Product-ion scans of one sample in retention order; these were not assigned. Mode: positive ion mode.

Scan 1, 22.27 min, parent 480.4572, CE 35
mz_array = { 136.0959, 138.9306, 164.9006, 182.1668, 209.2419, 285.9666, 299.0601, 304.7348, 317.2700, 319.2895, 348.8918, 350.9373, 388.3174, 394.8788, 397.0998, 413.6821, 420.7208, 444.2714, 452.8711, 462.1964, 463.4091 };
intensity_array = { 6, 19, 7, 78, 9, 12, 11, 5, 21, 14, 10, 100, 11, 6, 10, 9, 10, 9, 14, 21, 18 };

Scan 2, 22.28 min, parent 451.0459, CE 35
mz_array = { 129.9154, 181.8272, 183.1776, 210.9636, 244.9989, 257.2627, 271.0889, 278.2269, 283.1771, 289.0991, 301.2690, 302.1233, 319.0468, 320.2380, 320.9086, 321.8804, 361.0664, 391.1417, 393.1861, 407.0945, 415.1396, 419.1522, 421.4626, 433.0566, 434.1920 };
intensity_array = { 6, 17, 12, 7, 38, 9, 15, 8, 5, 11, 7, 12, 7, 32, 8, 55, 18, 88, 10, 27, 21, 11, 14, 100, 13 };

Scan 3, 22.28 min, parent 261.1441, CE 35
mz_array = { 84.0120, 99.0637, 130.0512, 130.9796, 132.0504, 145.1843, 147.9502, 154.0690, 159.8055, 161.0340, 168.8932, 171.0144, 173.9814, 177.1759, 193.0211, 200.9501, 201.8790, 207.0200, 215.1492, 217.0302, 218.9345, 219.9166, 225.0997, 230.8515, 232.9421, 243.0537, 244.0010 };
intensity_array = { 7, 3, 56, 13, 55, 4, 8, 4, 3, 4, 4, 11, 3, 5, 6, 13, 4, 6, 25, 8, 19, 45, 18, 9, 9, 100, 10 };

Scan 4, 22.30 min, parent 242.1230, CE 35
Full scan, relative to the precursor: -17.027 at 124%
mz_array = { 83.9577, 85.0716, 100.1116, 128.1143, 152.0792, 164.1951, 169.1241, 181.2136, 182.1758, 183.0121, 183.8845, 189.0477, 196.0303, 197.1647, 198.1211, 200.0655, 200.8430, 205.9675, 213.0305, 214.1984, 224.0696, 225.0396 };
intensity_array = { 6, 4, 4, 8, 7, 16, 5, 3, 10, 41, 7, 3, 34, 26, 7, 5, 6, 11, 6, 9, 100, 33 };

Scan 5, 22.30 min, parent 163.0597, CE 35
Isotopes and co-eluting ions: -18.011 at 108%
mz_array = { 84.9717, 88.9942, 99.0639, 102.9443, 106.9612, 115.0778, 116.9185, 120.0461, 120.9918, 127.0056, 134.9805, 145.0195 };
intensity_array = { 4, 8, 5, 8, 36, 3, 100, 5, 13, 9, 20, 50 };

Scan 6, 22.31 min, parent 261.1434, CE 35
mz_array = { 84.0783, 112.9777, 129.9576, 130.9803, 131.9662, 135.0091, 148.0170, 160.9605, 180.9881, 186.9451, 194.0443, 200.9585, 202.1346, 203.0755, 212.0126, 214.9659, 216.9489, 219.0912, 219.9628, 225.2432, 233.1589, 243.1769, 244.1832 };
intensity_array = { 6, 3, 48, 9, 54, 3, 22, 6, 4, 5, 4, 13, 7, 9, 6, 46, 5, 15, 41, 11, 5, 100, 10 };

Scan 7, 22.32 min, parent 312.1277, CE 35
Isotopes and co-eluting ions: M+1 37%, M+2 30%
mz_array = { 129.0857, 129.9719, 131.9166, 147.1150, 164.9525, 171.0724, 183.0394, 189.1032, 270.9309, 284.2086, 293.9710, 295.0819, 303.2573 };
intensity_array = { 4, 6, 5, 4, 9, 6, 100, 4, 20, 5, 31, 9, 3 };

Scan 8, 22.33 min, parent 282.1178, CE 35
mz_array = { 129.9780, 147.0492, 149.9819, 152.0904, 156.1260, 170.0819, 171.9910, 173.9496, 192.1466, 199.9259, 201.0005, 201.7784, 221.9079, 223.0488, 225.8306, 234.1771, 235.9804, 237.1289, 237.8667, 240.0733, 241.0803, 245.2742, 246.1591, 250.1063, 253.9077, 264.1163, 265.0660, 266.1832 };
intensity_array = { 10, 12, 8, 17, 6, 12, 7, 19, 16, 100, 38, 10, 24, 20, 12, 12, 45, 22, 6, 10, 7, 8, 16, 9, 22, 69, 26, 50 };

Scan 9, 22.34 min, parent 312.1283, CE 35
mz_array = { 128.9757, 129.9884, 132.1386, 146.9838, 165.0019, 171.1425, 182.9443, 189.1997, 267.0711, 271.0159, 283.9576, 293.9840, 295.0826 };
intensity_array = { 3, 6, 4, 5, 10, 4, 100, 5, 6, 31, 4, 22, 15 };

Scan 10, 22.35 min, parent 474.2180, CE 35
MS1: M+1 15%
mz_array = { 145.1296, 182.0923, 199.1654, 247.1050, 248.0495, 271.0353, 288.6936, 293.1223, 294.1616, 314.3790, 325.0298, 345.0282, 353.0683, 357.9220, 359.2353, 375.7721, 376.7285, 381.3003, 388.3195, 410.0757, 414.9038, 426.3238, 428.2393, 451.5244, 456.0809 };
intensity_array = { 6, 12, 11, 23, 20, 18, 11, 9, 31, 11, 58, 100, 30, 32, 14, 17, 20, 50, 30, 32, 7, 29, 23, 13, 52 };

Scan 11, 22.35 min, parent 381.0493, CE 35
mz_array = { 133.1104, 143.1262, 200.8828, 216.9745, 218.0945, 219.1098, 220.9356, 245.2901, 249.0051, 252.0060, 264.0585, 274.8199, 287.9173, 295.0474, 303.0603, 319.3459, 320.0630, 321.2794, 322.1174, 323.1779, 335.0770, 336.8068, 344.9317, 345.9478, 363.2214 };
intensity_array = { 6, 5, 35, 3, 13, 100, 7, 16, 85, 4, 4, 6, 5, 12, 5, 4, 11, 3, 20, 4, 21, 3, 23, 4, 45 };

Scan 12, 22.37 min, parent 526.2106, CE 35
mz_array = { 182.0837, 202.2299, 282.0045, 303.9998, 306.2540, 323.1726, 336.8922, 349.3187, 350.1980, 363.9952, 397.0413, 448.3601, 507.9294 };
intensity_array = { 95, 39, 55, 39, 59, 65, 29, 33, 23, 21, 100, 45, 54 };

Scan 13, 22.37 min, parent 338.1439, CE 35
mz_array = { 109.0460, 129.9546, 132.0523, 175.9981, 176.9410, 178.2306, 191.0382, 201.7849, 207.1015, 248.8888, 278.1764, 291.9111, 292.9056, 295.3286, 297.1054, 320.0833, 328.3414 };
intensity_array = { 3, 100, 15, 8, 3, 3, 14, 6, 16, 3, 3, 57, 8, 4, 8, 18, 3 };

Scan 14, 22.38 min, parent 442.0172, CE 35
mz_array = { 140.9430, 148.8891, 164.8869, 174.9170, 239.2065, 244.2625, 253.1125, 278.3203, 293.1075, 303.0766, 313.2257, 314.8887, 322.2791, 344.0096, 367.8876, 369.9881, 371.2191, 380.0938, 381.2428, 382.1574, 388.0401, 395.9209, 406.0455, 423.9294, 425.2890 };
intensity_array = { 14, 11, 21, 9, 9, 40, 8, 14, 12, 5, 45, 8, 19, 17, 11, 33, 11, 20, 5, 20, 17, 28, 10, 100, 6 };

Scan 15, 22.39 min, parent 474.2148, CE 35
mz_array = { 145.0879, 206.8787, 210.9951, 293.7742, 311.2850, 311.9746, 314.1020, 315.7832, 344.9675, 371.7347, 375.9645, 384.3747, 387.3463, 392.4587, 412.4026, 413.9394, 426.0477, 427.8267, 429.4184, 455.6622 };
intensity_array = { 11, 15, 8, 100, 6, 21, 33, 17, 46, 10, 22, 10, 41, 36, 28, 15, 11, 19, 8, 13 };

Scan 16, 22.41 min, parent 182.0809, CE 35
mz_array = { 136.0724, 164.9047 };
intensity_array = { 24, 100 };

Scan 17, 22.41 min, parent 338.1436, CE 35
mz_array = { 129.8977, 132.0773, 176.0584, 191.0099, 207.1431, 208.7892, 273.0790, 291.9135, 293.3640, 294.0551, 319.3708, 320.1296 };
intensity_array = { 100, 14, 4, 5, 13, 9, 7, 42, 3, 3, 5, 11 };

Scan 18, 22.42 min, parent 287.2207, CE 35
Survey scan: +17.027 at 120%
mz_array = { 111.1239, 125.0251, 131.9788, 149.0702, 155.1909, 157.8706, 160.8417, 164.9680, 174.9328, 187.1130, 189.0107, 190.9902, 198.9075, 201.1390, 203.0988, 205.1302, 205.9619, 223.0477, 224.9942, 227.0329, 229.0621, 241.1460, 241.8681, 243.1615, 251.1422, 268.2060, 269.2440, 271.1259 };
intensity_array = { 5, 18, 6, 5, 7, 6, 15, 5, 7, 6, 6, 16, 8, 11, 100, 6, 6, 13, 24, 6, 8, 23, 7, 11, 15, 9, 39, 6 };

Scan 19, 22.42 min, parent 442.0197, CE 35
mz_array = { 131.8977, 181.9502, 277.1951, 279.2702, 282.8647, 294.0024, 306.0072, 313.1304, 322.1306, 367.6762, 370.0400, 382.7867, 396.0845, 398.3094, 405.6739, 423.8551 };
intensity_array = { 57, 46, 9, 13, 44, 9, 24, 82, 43, 29, 81, 13, 85, 9, 28, 100 };

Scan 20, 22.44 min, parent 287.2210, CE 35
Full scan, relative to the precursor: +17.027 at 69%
mz_array = { 121.1018, 125.0071, 135.0915, 151.0708, 158.1738, 163.0485, 170.8622, 174.9966, 187.0256, 189.0823, 197.1897, 201.0421, 202.8768, 205.9136, 214.0543, 214.9175, 222.8464, 224.9698, 227.0390, 231.1812, 241.1558, 242.9426, 245.1250, 251.1454, 258.9073, 259.8449, 268.9548, 270.1773 };
intensity_array = { 8, 40, 5, 5, 4, 12, 5, 34, 14, 7, 9, 19, 100, 8, 6, 18, 14, 36, 15, 9, 25, 5, 15, 7, 15, 7, 61, 21 };

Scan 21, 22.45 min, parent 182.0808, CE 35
mz_array = { 135.9737, 164.9437 };
intensity_array = { 25, 100 };

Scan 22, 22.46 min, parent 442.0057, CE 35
mz_array = { 131.8687, 168.9972, 204.1393, 243.9644, 294.0444, 311.1972, 312.9617, 321.9423, 338.2610, 341.3100, 344.1602, 352.2607, 359.8602, 367.7663, 370.0514, 378.9283, 385.9735, 386.8771, 396.0916, 396.8952, 406.2160, 424.3051, 425.0930 };
intensity_array = { 32, 8, 13, 24, 18, 42, 22, 45, 11, 21, 9, 22, 25, 31, 100, 21, 27, 22, 60, 13, 74, 96, 28 };

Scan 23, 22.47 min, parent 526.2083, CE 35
mz_array = { 182.1115, 243.9784, 268.1477, 304.0153, 313.9927, 336.9257, 349.9671, 364.0945, 366.9429, 396.9581, 427.9748, 434.1653, 448.3033, 463.0461, 505.8133, 508.0866 };
intensity_array = { 58, 17, 19, 9, 7, 16, 11, 12, 9, 100, 10, 7, 6, 6, 6, 17 };

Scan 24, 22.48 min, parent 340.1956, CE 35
mz_array = { 130.0535, 131.9655, 145.1686, 157.0738, 178.1855, 189.1403, 206.0025, 208.8337, 211.0459, 215.2511, 217.1523, 221.0207, 236.0216, 253.7733, 256.2586, 258.1258, 272.9205, 276.9190, 282.9073, 284.1585, 289.1146, 294.1145, 296.2228, 304.2131, 304.9454, 310.1902, 316.6898, 323.2909 };
intensity_array = { 14, 100, 6, 8, 7, 19, 6, 4, 4, 8, 5, 12, 27, 5, 5, 5, 6, 5, 4, 17, 8, 12, 4, 6, 5, 13, 13, 20 };

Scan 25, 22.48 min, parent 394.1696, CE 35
mz_array = { 137.0191, 150.1673, 179.0354, 182.0874, 196.8921, 201.1294, 213.2503, 215.2195, 247.2833, 248.1731, 265.3328, 269.8755, 303.9468, 304.9124, 319.0514, 330.1088, 334.9239, 339.3064, 348.2039, 348.9819, 350.2690, 357.4216, 358.2001, 359.0156, 364.1440, 365.9832, 375.9792, 385.1372 };
intensity_array = { 8, 11, 81, 34, 86, 11, 19, 18, 29, 12, 14, 24, 35, 8, 24, 51, 30, 35, 74, 86, 15, 17, 42, 70, 81, 14, 100, 14 };

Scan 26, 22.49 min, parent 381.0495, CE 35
mz_array = { 156.8385, 201.0922, 212.8662, 219.0256, 227.2369, 234.1896, 247.1384, 249.1448, 251.1972, 252.0141, 261.0039, 283.1374, 284.8164, 293.3667, 305.0966, 307.2495, 309.0875, 316.1652, 319.2248, 321.1510, 334.8853, 335.8350, 337.2064, 344.9346, 353.2594, 363.0248, 363.6943, 372.3666 };
intensity_array = { 5, 28, 4, 34, 4, 10, 4, 65, 7, 21, 10, 8, 14, 22, 5, 4, 5, 4, 8, 8, 9, 4, 19, 12, 8, 100, 8, 7 };

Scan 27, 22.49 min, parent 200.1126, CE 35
mz_array = { 83.0023, 83.9450, 97.8555, 99.9982, 108.0191, 110.0518, 112.1239, 121.9861, 123.9628, 134.1150, 136.0517, 138.0611, 141.0609, 152.0371, 153.9735, 156.0628, 157.9809, 158.8954, 164.1760, 165.0541, 172.0635, 176.8316, 181.9910, 183.0208, 190.9944 };
intensity_array = { 3, 5, 4, 4, 5, 8, 8, 21, 3, 6, 11, 8, 5, 12, 13, 6, 18, 22, 26, 4, 8, 6, 100, 52, 8 };

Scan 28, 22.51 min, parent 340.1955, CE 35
mz_array = { 132.0795, 162.0246, 162.9352, 174.9919, 178.1992, 193.1591, 208.8797, 229.8631, 235.7537, 247.1791, 265.0873, 278.2624, 293.8188, 296.1696, 298.0652, 298.9322, 311.0854, 312.2430, 313.0674, 319.3701, 322.0494, 323.1888 };
intensity_array = { 100, 5, 8, 10, 4, 8, 4, 3, 8, 4, 3, 4, 10, 7, 6, 4, 9, 7, 5, 7, 43, 15 };

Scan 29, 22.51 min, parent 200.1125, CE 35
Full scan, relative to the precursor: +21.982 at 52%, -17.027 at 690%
mz_array = { 68.9653, 83.9421, 95.0500, 98.0109, 108.0226, 109.9823, 121.9529, 128.0248, 130.0667, 133.9550, 136.0389, 146.0725, 152.0776, 154.0100, 154.9644, 157.0319, 158.9168, 164.1168, 168.0259, 169.1432, 172.0145, 182.0173, 182.9886 };
intensity_array = { 3, 3, 3, 6, 4, 5, 7, 7, 4, 4, 8, 6, 6, 23, 7, 3, 24, 17, 4, 3, 16, 100, 49 };

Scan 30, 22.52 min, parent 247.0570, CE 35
mz_array = { 120.8406, 126.8898, 133.9582, 162.9287, 169.0761, 172.0609, 172.9663, 187.0941, 189.2372, 190.0193, 201.1417, 205.1349, 205.8739, 219.1645, 229.0228, 230.1544, 232.1534 };
intensity_array = { 6, 4, 15, 4, 4, 5, 10, 12, 5, 4, 17, 9, 4, 7, 100, 7, 22 };

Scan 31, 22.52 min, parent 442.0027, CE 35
mz_array = { 130.0624, 132.0750, 182.0495, 215.8041, 225.9799, 244.0648, 292.7117, 294.0313, 313.0123, 322.1646, 331.2118, 336.0362, 349.8554, 352.2859, 367.2790, 367.8924, 369.9839, 378.1742, 382.0461, 383.4110, 394.1320, 397.2856, 400.9377, 406.0218, 407.1854, 424.2353, 424.9099 };
intensity_array = { 8, 14, 5, 6, 7, 7, 15, 14, 29, 32, 14, 10, 5, 13, 6, 16, 51, 24, 4, 8, 14, 18, 10, 9, 9, 100, 7 };

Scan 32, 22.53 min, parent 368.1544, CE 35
mz_array = { 116.0436, 119.9709, 132.1044, 146.0852, 175.8721, 181.1443, 188.1553, 206.1939, 237.1253, 239.1119, 247.1441, 248.0766, 277.7637, 278.9177, 297.1729, 303.2971, 304.8938, 309.0596, 322.0663, 324.2608, 327.0190, 332.2751, 333.0351, 338.0471, 349.1237, 350.3649, 351.1718 };
intensity_array = { 7, 8, 100, 8, 9, 11, 12, 44, 11, 42, 24, 21, 12, 26, 8, 13, 9, 51, 24, 31, 26, 10, 6, 61, 18, 69, 37 };

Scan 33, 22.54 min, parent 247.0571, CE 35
mz_array = { 119.0872, 120.9831, 134.0566, 138.9743, 150.1246, 158.8955, 163.0426, 169.0890, 172.9567, 187.1134, 200.2548, 200.9944, 205.0398, 206.0390, 211.1528, 216.9623, 225.9961, 229.0918, 230.1464, 232.0468, 237.0880 };
intensity_array = { 6, 5, 11, 4, 4, 10, 5, 5, 7, 15, 3, 8, 14, 6, 4, 7, 4, 100, 14, 54, 3 };

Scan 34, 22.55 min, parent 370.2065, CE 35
mz_array = { 132.0534, 208.0243, 239.1303, 250.1288, 311.2429, 323.9786, 326.0555, 333.9222, 334.8861, 341.8605, 352.3553, 353.0961 };
intensity_array = { 100, 14, 4, 4, 5, 10, 4, 5, 6, 7, 24, 12 };

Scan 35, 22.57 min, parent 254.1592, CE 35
mz_array = { 146.0122, 150.9452, 176.0872, 194.1418, 205.9373, 208.1194, 210.1156, 212.0939, 218.1702, 219.0191, 226.1963, 236.0982, 237.0001 };
intensity_array = { 8, 7, 10, 9, 18, 9, 20, 3, 26, 100, 6, 98, 100 };

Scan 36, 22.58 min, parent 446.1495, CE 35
mz_array = { 151.9733, 180.1880, 196.1204, 231.2391, 241.1403, 248.9657, 271.1044, 284.0083, 314.2830, 316.9810, 322.2170, 348.1576, 357.0468, 374.7603, 375.4058, 379.9983, 385.7971, 392.4793, 393.1412, 400.0205, 402.3790, 410.7507, 427.3448, 428.3531, 429.1938, 436.8418 };
intensity_array = { 9, 16, 4, 4, 3, 100, 5, 18, 11, 4, 5, 5, 22, 39, 8, 3, 4, 47, 62, 6, 5, 74, 7, 8, 5, 3 };

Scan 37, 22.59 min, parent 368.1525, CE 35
mz_array = { 131.9326, 187.9701, 197.1333, 205.9982, 221.1496, 237.0730, 239.0870, 248.1284, 249.1779, 264.1808, 267.1335, 284.1354, 286.7856, 292.9473, 308.2995, 309.0746, 322.0264, 323.2789, 324.2824, 326.3886, 332.0885, 333.2896, 337.9663, 339.2129, 350.0586, 350.9317 };
intensity_array = { 100, 65, 14, 55, 13, 9, 23, 12, 10, 22, 6, 9, 30, 13, 6, 60, 9, 20, 53, 23, 11, 13, 11, 6, 47, 28 };

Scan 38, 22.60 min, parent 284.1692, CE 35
mz_array = { 95.0579, 104.9330, 109.0768, 122.0265, 124.9584, 126.8321, 128.8793, 135.0218, 145.1111, 149.0296, 152.0200, 162.9588, 165.0359, 167.0979, 180.7893, 219.9940, 230.7655, 236.2738, 238.0767, 239.2900, 242.1217, 247.2938, 248.2738, 248.9240, 253.7728, 265.9111, 267.8210, 270.1714 };
intensity_array = { 5, 27, 9, 8, 8, 6, 6, 29, 6, 12, 42, 8, 13, 8, 6, 10, 24, 6, 45, 10, 18, 31, 27, 100, 6, 91, 9, 75 };

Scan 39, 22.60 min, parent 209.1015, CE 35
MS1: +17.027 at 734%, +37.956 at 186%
mz_array = { 103.0430, 123.0711, 137.0167, 145.0769, 146.9608, 149.1348, 150.9326, 163.0429, 165.0737, 166.1251, 167.1550, 168.1419, 173.0172, 177.0528, 179.0204, 181.1283, 191.0102, 191.8677, 192.9154, 194.0678 };
intensity_array = { 4, 3, 6, 3, 6, 6, 8, 14, 5, 4, 12, 40, 3, 17, 7, 15, 52, 9, 7, 100 };

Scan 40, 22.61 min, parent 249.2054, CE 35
mz_array = { 100.9809, 115.0178, 116.8850, 160.9760, 172.9461, 175.0444, 220.9433, 231.0051 };
intensity_array = { 5, 30, 12, 3, 100, 8, 3, 29 };

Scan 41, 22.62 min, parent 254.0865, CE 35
mz_array = { 146.0183, 150.9518, 161.9600, 176.0837, 188.0293, 189.9130, 197.1424, 205.9996, 210.1815, 218.2159, 219.0580, 236.0533, 236.9280, 244.9224 };
intensity_array = { 8, 4, 7, 6, 5, 4, 3, 25, 30, 34, 65, 93, 100, 9 };

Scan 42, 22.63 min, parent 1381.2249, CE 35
mz_array = { 1362.7107 };
intensity_array = { 100 };

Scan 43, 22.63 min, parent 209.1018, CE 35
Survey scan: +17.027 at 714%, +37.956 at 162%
mz_array = { 120.9843, 132.9825, 134.8335, 139.0748, 147.1911, 149.0893, 151.0009, 153.0206, 163.0849, 166.9331, 167.9985, 173.0696, 177.1130, 181.0607, 191.0367, 192.0040, 194.0156 };
intensity_array = { 4, 6, 3, 4, 5, 8, 5, 6, 16, 7, 32, 6, 17, 12, 54, 7, 100 };

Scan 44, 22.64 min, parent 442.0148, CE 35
mz_array = { 204.0710, 244.2332, 251.0550, 268.8650, 278.0392, 280.0993, 294.0858, 298.0173, 310.1788, 313.3356, 321.9993, 331.9666, 337.3725, 338.1156, 341.8614, 346.1813, 352.0142, 370.2072, 375.3556, 377.0612, 379.2808, 382.0669, 396.1242, 406.3112, 413.6696, 423.4251, 424.0746 };
intensity_array = { 24, 15, 20, 16, 25, 9, 12, 11, 30, 24, 70, 11, 10, 43, 15, 15, 27, 100, 15, 9, 11, 34, 72, 30, 18, 63, 76 };

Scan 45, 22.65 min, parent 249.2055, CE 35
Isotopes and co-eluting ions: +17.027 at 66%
mz_array = { 114.9334, 116.8780, 173.0181, 174.9276, 193.1700, 202.9396, 207.0218, 230.9906 };
intensity_array = { 31, 15, 100, 10, 5, 3, 4, 28 };

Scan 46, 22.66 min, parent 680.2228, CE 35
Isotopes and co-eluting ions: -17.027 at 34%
mz_array = { 287.0830, 299.1360, 306.8058, 365.0842, 453.8171, 471.0616, 488.7998, 497.0002, 512.8584, 529.6373, 661.8786, 662.8089 };
intensity_array = { 26, 100, 98, 31, 29, 60, 20, 79, 13, 17, 82, 19 };

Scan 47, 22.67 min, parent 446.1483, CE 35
mz_array = { 135.0187, 151.9998, 180.0337, 230.8175, 248.8230, 266.7251, 271.0892, 283.9338, 292.9019, 314.1977, 341.9085, 356.8893, 362.3062, 363.0941, 368.8360, 373.6565, 374.8284, 392.9200, 399.9585, 410.7530, 427.9072, 429.0261 };
intensity_array = { 3, 9, 11, 6, 81, 5, 3, 23, 3, 4, 8, 12, 4, 3, 4, 4, 17, 81, 11, 100, 13, 14 };

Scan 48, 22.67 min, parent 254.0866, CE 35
mz_array = { 145.9190, 150.0004, 151.0396, 163.0422, 168.8811, 176.0150, 194.1058, 197.1762, 199.9926, 206.0358, 208.1815, 210.2409, 212.0762, 218.1263, 218.9100, 224.0609, 226.1290, 236.0140, 236.9418 };
intensity_array = { 4, 5, 11, 4, 3, 11, 4, 3, 7, 17, 6, 26, 5, 29, 94, 7, 4, 99, 100 };

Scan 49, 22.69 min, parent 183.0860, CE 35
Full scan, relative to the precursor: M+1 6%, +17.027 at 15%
mz_array = { 68.9855, 110.9970, 129.0159, 137.1103, 141.9735, 147.0431, 164.9731, 166.0638 };
intensity_array = { 4, 3, 11, 3, 14, 60, 100, 12 };

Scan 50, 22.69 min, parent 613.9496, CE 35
mz_array = { 207.0707, 299.8696, 354.8895, 356.0664, 402.1422, 467.3640, 482.9669, 484.2575, 507.9445, 564.2479, 595.0965, 597.5621 };
intensity_array = { 15, 10, 40, 25, 19, 39, 7, 100, 15, 17, 63, 35 };

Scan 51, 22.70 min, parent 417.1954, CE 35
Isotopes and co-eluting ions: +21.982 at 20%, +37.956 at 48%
mz_array = { 166.0439, 227.9644, 250.0825, 254.1859, 255.1913, 258.9231, 269.2256, 271.2856, 299.1644, 311.3764, 313.0692, 337.8231, 346.1557, 355.3575, 356.0359, 356.8374, 358.3550, 371.2114, 371.9138, 373.3446, 389.3387, 399.1587 };
intensity_array = { 19, 13, 15, 33, 36, 15, 35, 100, 31, 27, 94, 46, 20, 35, 13, 13, 42, 87, 70, 22, 34, 66 };

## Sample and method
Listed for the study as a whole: Petroselinum crispum, blank sample
Instrument: LTQ-FT (Thermo Fisher Scientific)
Run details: cultivar: Paramount; organism: Petroselinum crispum; tissue: shoot; treatment: greenhouse grown, 34S labeled
Study: LC-MS analysis of parsley
Repository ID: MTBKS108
